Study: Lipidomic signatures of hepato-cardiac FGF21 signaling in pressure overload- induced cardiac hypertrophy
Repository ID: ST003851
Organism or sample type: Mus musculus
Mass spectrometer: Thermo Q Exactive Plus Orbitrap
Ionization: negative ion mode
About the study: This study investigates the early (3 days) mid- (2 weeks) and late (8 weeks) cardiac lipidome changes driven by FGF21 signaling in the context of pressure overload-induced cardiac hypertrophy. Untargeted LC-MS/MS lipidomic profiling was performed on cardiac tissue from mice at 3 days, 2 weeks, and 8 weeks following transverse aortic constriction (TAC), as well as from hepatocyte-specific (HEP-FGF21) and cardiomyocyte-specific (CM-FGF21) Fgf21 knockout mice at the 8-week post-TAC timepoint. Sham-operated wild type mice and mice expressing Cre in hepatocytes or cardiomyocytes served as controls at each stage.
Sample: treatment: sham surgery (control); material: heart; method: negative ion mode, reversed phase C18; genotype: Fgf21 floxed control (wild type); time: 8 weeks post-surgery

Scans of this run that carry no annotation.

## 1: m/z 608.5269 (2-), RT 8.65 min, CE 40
strong (>30%): 308.297 562.521
medium (5-30%): 91.605 174.882 235.208 265.253 273.030 283.145 356.272 990.998 1139.035

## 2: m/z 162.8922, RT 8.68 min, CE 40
strong (>30%): 162.893
medium (5-30%): 92.994 142.992 145.890
weak (<5%): 68.994 114.999 116.920 118.991 135.043

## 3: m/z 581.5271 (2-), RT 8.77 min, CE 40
strong (>30%): 89.477 210.385 297.292 303.590 454.894 535.521 559.745

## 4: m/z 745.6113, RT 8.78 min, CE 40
strong (>30%): 83.112 97.957 335.871 414.507 649.933 699.604

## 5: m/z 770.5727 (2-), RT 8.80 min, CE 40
strong (>30%): 279.233 283.264 770.573
weak (<5%): 508.340

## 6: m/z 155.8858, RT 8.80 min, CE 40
strong (>30%): 155.886
medium (5-30%): 139.891
weak (<5%): 58.028 84.044 123.031

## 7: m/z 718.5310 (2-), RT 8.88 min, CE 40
strong (>30%): 255.233 256.237 281.249 282.252 283.256 718.531
medium (5-30%): 114.505 140.012 194.668 257.239 285.142 285.579 356.525 700.636

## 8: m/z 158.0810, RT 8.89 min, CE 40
strong (>30%): 58.028 115.919 116.070
medium (5-30%): 98.060 114.091 140.071 141.889 158.081
weak (<5%): 99.924 116.927

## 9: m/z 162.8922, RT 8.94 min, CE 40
strong (>30%): 162.893
medium (5-30%): 92.994 145.890
weak (<5%): 68.994 91.018 94.993 107.914 118.991 135.045 142.991 143.009 149.999

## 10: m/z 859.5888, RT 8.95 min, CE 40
strong (>30%): 115.919
medium (5-30%): 158.975

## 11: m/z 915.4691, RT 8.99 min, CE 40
strong (>30%): 78.957 583.234
medium (5-30%): 196.038 270.966 283.264 401.878 481.319 500.396 537.227 539.245 552.643 555.240 603.205 823.449

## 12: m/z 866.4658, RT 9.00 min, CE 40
strong (>30%): 78.958 99.924 179.891 196.895 866.463
medium (5-30%): 115.919 141.959 152.994 180.899 283.266 303.234 546.227 806.419 848.445

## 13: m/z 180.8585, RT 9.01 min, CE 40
strong (>30%): 180.858
medium (5-30%): 163.887
weak (<5%): 65.022 68.994 79.956 92.993 109.029 116.916 132.990 136.982 140.995 160.985 161.001 164.895

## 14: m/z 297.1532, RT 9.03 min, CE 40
strong (>30%): 183.011 297.153
medium (5-30%): 62.962 197.028
weak (<5%): 128.994 184.019 216.009 228.990 248.998 256.984 276.990

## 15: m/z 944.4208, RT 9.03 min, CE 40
strong (>30%): 78.957 242.860 912.432
medium (5-30%): 115.919 158.975 162.893 241.860 267.892 283.266 296.366 429.157 550.384 608.190 841.496

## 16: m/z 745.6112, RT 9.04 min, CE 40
strong (>30%): 175.829 180.084 197.927 202.859 213.025 488.899 636.396 699.602

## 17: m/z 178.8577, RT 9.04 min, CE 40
strong (>30%): 178.858
medium (5-30%): 92.994 161.885 162.893
weak (<5%): 90.997 102.946 116.920 121.118 130.992 134.986 151.076 159.005

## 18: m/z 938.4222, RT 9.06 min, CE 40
strong (>30%): 78.958 156.894 236.861 906.432
medium (5-30%): 68.894 96.133 139.891 147.069 165.894 283.263 475.442 601.130 602.193 915.682

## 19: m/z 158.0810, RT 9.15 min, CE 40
strong (>30%): 115.919 116.070
medium (5-30%): 58.028 98.060 114.091 140.070 158.081
weak (<5%): 99.924 116.927 141.889

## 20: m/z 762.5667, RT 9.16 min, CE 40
strong (>30%): 61.987 255.233 329.248
medium (5-30%): 61.045 68.021 69.891 73.075 78.957 205.860 227.255 450.299 702.547

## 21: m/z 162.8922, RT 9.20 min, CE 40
strong (>30%): 162.893
medium (5-30%): 92.994 145.890
weak (<5%): 68.994 88.123 91.017 116.919 118.992 119.013 119.049 142.991 148.026

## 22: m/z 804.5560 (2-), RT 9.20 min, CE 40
strong (>30%): 255.233 281.249 297.279 327.233 744.557 804.559
medium (5-30%): 140.010 283.242 494.327
weak (<5%): 168.933 617.029 678.117 697.870 750.556

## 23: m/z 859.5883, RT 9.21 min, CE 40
strong (>30%): 115.919
medium (5-30%): 158.975
weak (<5%): 99.925 116.927

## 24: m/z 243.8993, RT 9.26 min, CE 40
strong (>30%): 61.987 159.893
medium (5-30%): 99.924 100.925 115.919 158.892 197.906 200.851 243.900
weak (<5%): 158.975 199.851

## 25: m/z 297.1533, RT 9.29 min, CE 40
strong (>30%): 183.011 297.153
weak (<5%): 62.962 69.081 140.994 170.003 184.019 197.027 216.010 256.985 276.990

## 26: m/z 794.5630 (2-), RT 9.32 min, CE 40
strong (>30%): 283.263 284.267 329.248 330.252 794.564
medium (5-30%): 140.010 255.232 256.237 285.270 303.232 331.255 611.706 734.566 762.393

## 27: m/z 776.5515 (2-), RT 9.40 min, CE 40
strong (>30%): 328.237 776.553
medium (5-30%): 140.010 196.037 283.244 284.246 327.234 329.240 464.311 465.320 466.321
weak (<5%): 267.269 268.272 285.249

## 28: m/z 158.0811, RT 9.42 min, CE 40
strong (>30%): 115.919
medium (5-30%): 58.028 98.060 114.091 116.070 140.071 158.081
weak (<5%): 116.927 141.889

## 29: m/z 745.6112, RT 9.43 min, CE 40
strong (>30%): 279.233 280.237 281.239
medium (5-30%): 78.958 106.107 229.141 285.270 349.316 372.099 440.926 492.376 699.601

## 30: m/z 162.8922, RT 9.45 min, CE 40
strong (>30%): 162.893
medium (5-30%): 92.994 145.890
weak (<5%): 68.994 69.940 69.943 91.018 116.920 118.992 119.012 119.049 122.988 142.991

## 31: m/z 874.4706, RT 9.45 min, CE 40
strong (>30%): 78.958 179.892 196.894
medium (5-30%): 99.924 114.948 115.919 141.959 180.900 267.270 403.266 530.232 814.423 856.460 874.471

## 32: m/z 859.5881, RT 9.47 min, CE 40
strong (>30%): 115.919 158.974

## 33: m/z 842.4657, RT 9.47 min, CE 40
strong (>30%): 78.958 196.894 279.234 283.264 782.420 842.469
medium (5-30%): 99.925 115.919 141.959 152.994 179.892 327.234 774.546 824.449

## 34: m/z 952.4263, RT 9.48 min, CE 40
strong (>30%): 78.958 242.860 920.438
medium (5-30%): 146.898 162.892 177.880 240.860 241.861 257.848 267.270 592.197 902.420
weak (<5%): 116.927 122.000

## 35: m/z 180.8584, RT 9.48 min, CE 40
strong (>30%): 180.858
medium (5-30%): 163.887
weak (<5%): 68.994 79.956 92.993 110.036 132.989 136.982 137.060 140.995 164.895

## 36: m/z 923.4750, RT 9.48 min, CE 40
strong (>30%): 78.958 523.249 539.244 567.239
medium (5-30%): 99.091 139.906 155.902 170.889 459.169 464.316 465.318 519.219 521.232 831.461

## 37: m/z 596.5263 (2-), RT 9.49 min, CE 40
strong (>30%): 550.520
medium (5-30%): 83.635 232.937 234.245 237.223 294.281 374.247 502.503 1169.683

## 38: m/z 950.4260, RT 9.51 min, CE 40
strong (>30%): 78.957 240.860 918.439
medium (5-30%): 122.000 143.889 144.896 159.893 160.892 169.893 223.857 239.861 255.847 589.199 590.195

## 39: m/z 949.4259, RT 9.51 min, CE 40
strong (>30%): 78.958 159.893 239.861 917.437
medium (5-30%): 143.898 158.892 174.879 222.858 238.860 254.847 470.124 484.199 589.194 945.655

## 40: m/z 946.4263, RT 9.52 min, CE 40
strong (>30%): 78.957 156.894 236.861 914.437
medium (5-30%): 130.904 139.891 140.899 165.896 171.881 219.860 251.848 400.026 415.084 586.193

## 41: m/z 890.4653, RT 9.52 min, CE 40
strong (>30%): 78.957 116.927 179.891 196.894 530.235
medium (5-30%): 99.924 115.919 163.896 177.913 180.899 226.863 341.171 403.263 790.419

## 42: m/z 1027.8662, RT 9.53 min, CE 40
strong (>30%): 156.064 313.727 408.029 699.607 932.351 981.855

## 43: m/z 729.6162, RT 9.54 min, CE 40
strong (>30%): 60.019 139.055 198.987 204.907 271.340 281.249 483.880 511.345

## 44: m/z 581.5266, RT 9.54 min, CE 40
strong (>30%): 64.421 82.218 121.465 166.357 191.154 202.655 223.496 326.794

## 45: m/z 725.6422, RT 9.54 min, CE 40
strong (>30%): 159.892 331.898 360.182 384.471

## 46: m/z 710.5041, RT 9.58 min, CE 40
strong (>30%): 115.919
medium (5-30%): 50.928 92.125 95.122 158.974 243.740 352.143 374.294 459.825 576.205 612.019

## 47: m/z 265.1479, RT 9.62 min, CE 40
strong (>30%): 96.959 265.148
medium (5-30%): 178.992 204.988 216.989 244.985
weak (<5%): 111.879 128.995 175.126 181.008 243.303 245.006

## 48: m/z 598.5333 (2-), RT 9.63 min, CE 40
strong (>30%): 552.527
medium (5-30%): 95.707 129.028 295.282 337.699 933.767

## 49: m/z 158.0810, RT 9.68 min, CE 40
strong (>30%): 115.919
medium (5-30%): 58.028 114.091 116.070 140.070 158.081
weak (<5%): 98.060 100.932 116.927

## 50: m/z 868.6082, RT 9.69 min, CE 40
strong (>30%): 297.280 303.233 808.581
medium (5-30%): 78.957 110.975 117.144 138.964 143.143 143.186 188.101 249.800 298.768

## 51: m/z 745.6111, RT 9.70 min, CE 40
strong (>30%): 59.172 60.741 98.222 136.768 251.173 632.336 699.613

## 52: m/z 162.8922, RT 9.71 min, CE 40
strong (>30%): 162.893
medium (5-30%): 92.994 145.889
weak (<5%): 68.994 91.017 114.998 116.920 118.991 119.013 119.049 142.992

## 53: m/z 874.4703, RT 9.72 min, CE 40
strong (>30%): 78.958 179.891 196.894
medium (5-30%): 61.987 72.905 99.924 115.919 131.849 530.233

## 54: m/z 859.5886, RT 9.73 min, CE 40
strong (>30%): 115.919
medium (5-30%): 158.975

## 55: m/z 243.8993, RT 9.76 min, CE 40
strong (>30%): 61.987 159.893
medium (5-30%): 99.924 115.920 197.906 200.851 243.900
weak (<5%): 100.925 158.892

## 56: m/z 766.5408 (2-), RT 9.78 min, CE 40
strong (>30%): 283.264 303.233 766.542
medium (5-30%): 140.010 255.234 256.237 257.239 259.243 480.309 706.562 1058.387
weak (<5%): 310.562 443.976 445.916

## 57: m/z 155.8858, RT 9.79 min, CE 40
strong (>30%): 155.886
medium (5-30%): 58.028 84.044 139.891
weak (<5%): 53.080 57.033 58.031 85.028 96.044

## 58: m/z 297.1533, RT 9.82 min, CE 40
strong (>30%): 183.011 297.153
medium (5-30%): 197.027
weak (<5%): 62.963 184.019 216.010 228.990 256.984

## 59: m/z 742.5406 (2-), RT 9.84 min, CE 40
strong (>30%): 279.233 283.264 742.541
weak (<5%): 140.011 196.037

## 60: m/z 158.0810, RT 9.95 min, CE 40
strong (>30%): 115.919
medium (5-30%): 58.028 114.091 116.070 140.070 158.081
weak (<5%): 98.060 99.924 100.932 116.928 141.889
